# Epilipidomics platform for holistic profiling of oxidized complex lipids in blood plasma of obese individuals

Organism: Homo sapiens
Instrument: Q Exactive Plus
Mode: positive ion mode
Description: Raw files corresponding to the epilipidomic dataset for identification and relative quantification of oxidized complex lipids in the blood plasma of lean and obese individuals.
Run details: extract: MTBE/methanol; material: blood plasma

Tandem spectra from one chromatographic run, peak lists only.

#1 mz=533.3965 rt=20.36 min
ms2 = [(55.0187, 81), (57.0707, 66), (73.0292, 41), (78.0753, 35), (89.0601, 42), (94.8886, 36), (143.0161, 71), (199.0469, 34), (263.1647, 100), (334.2495, 39), (390.0453, 42), (495.8181, 36)]

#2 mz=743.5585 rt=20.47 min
ms2 = [(171.2029, 6), (188.9475, 6), (214.1350, 6), (219.8200, 5), (227.9793, 15), (357.2036, 14), (375.2137, 100), (377.2512, 6), (571.7852, 6), (741.3395, 8), (743.5613, 16)]

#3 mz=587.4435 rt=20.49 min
ms2 = [(102.8734, 28), (209.1832, 31), (218.8093, 29), (219.0987, 100)]

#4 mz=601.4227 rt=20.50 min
ms2 = [(68.0585, 47), (81.0706, 49), (83.0859, 63), (89.0601, 100), (105.0051, 49), (161.8794, 43), (430.2876, 46)]

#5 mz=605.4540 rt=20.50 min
ms2 = [(57.0707, 76), (63.0620, 45), (67.0549, 74), (69.0705, 100), (70.9568, 45), (85.1019, 40), (95.0859, 73), (109.1014, 100), (168.2078, 41), (286.7604, 43), (313.0662, 45), (513.4327, 47), (601.9904, 53)]

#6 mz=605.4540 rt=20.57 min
ms2 = [(57.0708, 70), (66.0609, 36), (69.0706, 100), (95.0856, 54), (107.1122, 42), (109.1011, 50), (194.9158, 56), (237.1102, 57), (269.2983, 46)]

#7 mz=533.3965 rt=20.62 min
ms2 = [(55.0186, 39), (57.0706, 58), (73.9877, 36), (143.0158, 42), (150.1624, 40), (263.1637, 100), (283.0889, 38), (299.2768, 45), (458.4011, 43)]

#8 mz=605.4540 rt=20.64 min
ms2 = [(55.0553, 59), (57.0707, 92), (69.0707, 100), (95.0859, 65), (118.9953, 47), (219.0864, 54), (260.9915, 52)]

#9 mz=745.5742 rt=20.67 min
ms2 = [(60.0816, 6), (86.0970, 25), (95.0858, 3), (104.1073, 3), (124.9999, 15), (184.0731, 100), (185.0770, 8)]

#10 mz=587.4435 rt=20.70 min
ms2 = [(58.9436, 75), (62.9749, 77), (203.9122, 89), (219.0992, 100), (386.6724, 82)]

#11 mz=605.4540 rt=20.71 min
ms2 = [(57.0707, 100), (69.0706, 90), (83.0861, 89), (109.1019, 59), (238.0342, 62), (260.8950, 58), (300.7294, 72), (318.9279, 68)]

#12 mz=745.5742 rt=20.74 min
ms2 = [(60.0815, 6), (69.0706, 3), (81.0702, 2), (86.0970, 24), (95.0860, 2), (124.9999, 12), (184.0731, 100), (185.0766, 7), (227.7708, 2), (376.2179, 4), (377.2264, 4), (624.7880, 2), (698.3054, 2), (703.8364, 2)]

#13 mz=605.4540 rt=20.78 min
ms2 = [(57.0707, 100), (84.9188, 63), (160.9052, 64), (199.7749, 65), (206.1925, 69)]

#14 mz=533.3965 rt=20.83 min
ms2 = [(55.0188, 57), (107.0490, 34), (197.9197, 33), (263.1638, 100)]

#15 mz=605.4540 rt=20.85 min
ms2 = [(57.0709, 61), (69.0707, 100), (83.0861, 62), (95.0863, 85), (237.1100, 73), (326.3061, 69), (327.3045, 72), (335.8247, 59), (384.3959, 60), (435.0592, 55), (504.2207, 64), (516.9932, 57)]

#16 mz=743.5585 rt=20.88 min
ms2 = [(57.0706, 4), (86.0969, 3), (93.0703, 3), (95.0860, 6), (109.1013, 5), (147.1166, 4), (164.0559, 3), (179.0685, 4), (227.7928, 6), (276.8486, 3), (357.2025, 16), (375.2139, 100), (743.5576, 18)]

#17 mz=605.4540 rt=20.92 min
ms2 = [(57.0708, 59), (69.0707, 100), (71.0862, 49), (95.0855, 58), (96.8751, 55), (203.0512, 57), (327.3069, 67), (331.9122, 51), (548.8248, 53)]

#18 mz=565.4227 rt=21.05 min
ms2 = [(60.0767, 14), (66.0711, 12), (81.0706, 19), (114.0910, 16), (136.1210, 14), (146.0590, 16), (195.0990, 100), (196.1026, 61), (197.1039, 15), (520.3875, 17)]

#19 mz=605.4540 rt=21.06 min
ms2 = [(57.0707, 90), (81.0702, 48), (109.1010, 21), (110.0569, 23), (265.1811, 29), (517.4608, 100)]

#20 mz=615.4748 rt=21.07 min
ms2 = [(89.0600, 100), (173.1191, 48), (273.7564, 58), (277.1367, 49), (404.3512, 63)]

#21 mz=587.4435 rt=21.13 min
ms2 = [(77.0696, 79), (92.9105, 79), (109.0408, 88), (154.0359, 77), (214.7808, 85), (261.1188, 95), (330.0177, 79), (417.5145, 100), (441.7842, 97), (463.9769, 100)]

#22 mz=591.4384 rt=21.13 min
ms2 = [(78.8821, 81), (81.0709, 83), (95.0858, 100), (216.8716, 88)]

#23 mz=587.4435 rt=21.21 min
ms2 = [(136.1465, 77), (204.1882, 82), (224.9086, 100), (227.1999, 100), (263.1834, 89), (310.2608, 94), (399.7731, 88), (437.4798, 89)]

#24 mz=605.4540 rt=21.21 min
ms2 = [(57.0706, 100), (69.0705, 36), (71.0858, 36), (83.0861, 48), (95.0860, 43), (149.0220, 38), (192.9174, 33), (219.1704, 35), (242.1410, 33), (269.2541, 34), (517.4641, 75)]

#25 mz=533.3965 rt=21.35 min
ms2 = [(57.0708, 100), (99.0215, 19), (158.8772, 15), (179.1060, 34), (242.9127, 15), (263.1634, 30), (265.7343, 17), (286.7797, 20), (373.8268, 21)]

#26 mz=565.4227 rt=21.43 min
ms2 = [(57.0708, 2), (61.0767, 2), (71.0861, 2), (281.2946, 14), (282.2323, 2), (282.2788, 98), (299.3061, 5), (309.3260, 14), (310.3101, 100), (327.3360, 4)]

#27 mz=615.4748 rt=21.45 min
ms2 = [(57.0707, 90), (71.0862, 50), (83.0859, 54), (85.1015, 47), (89.0604, 47), (90.9126, 36), (95.0860, 100), (133.0849, 50), (532.9733, 49)]

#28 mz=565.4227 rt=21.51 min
ms2 = [(57.0708, 3), (61.0769, 2), (281.2950, 14), (282.2787, 100), (299.3059, 4), (309.3258, 19), (310.3100, 97), (327.3380, 5)]

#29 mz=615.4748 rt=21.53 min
ms2 = [(57.0710, 55), (89.0602, 100), (95.0861, 56), (141.9123, 41), (184.9653, 42), (593.8495, 51)]

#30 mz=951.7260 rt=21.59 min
ms2 = [(78.9454, 64), (79.0540, 68), (161.8811, 77), (202.2205, 72), (289.7106, 81), (364.9425, 83), (623.2465, 85), (645.1935, 100)]
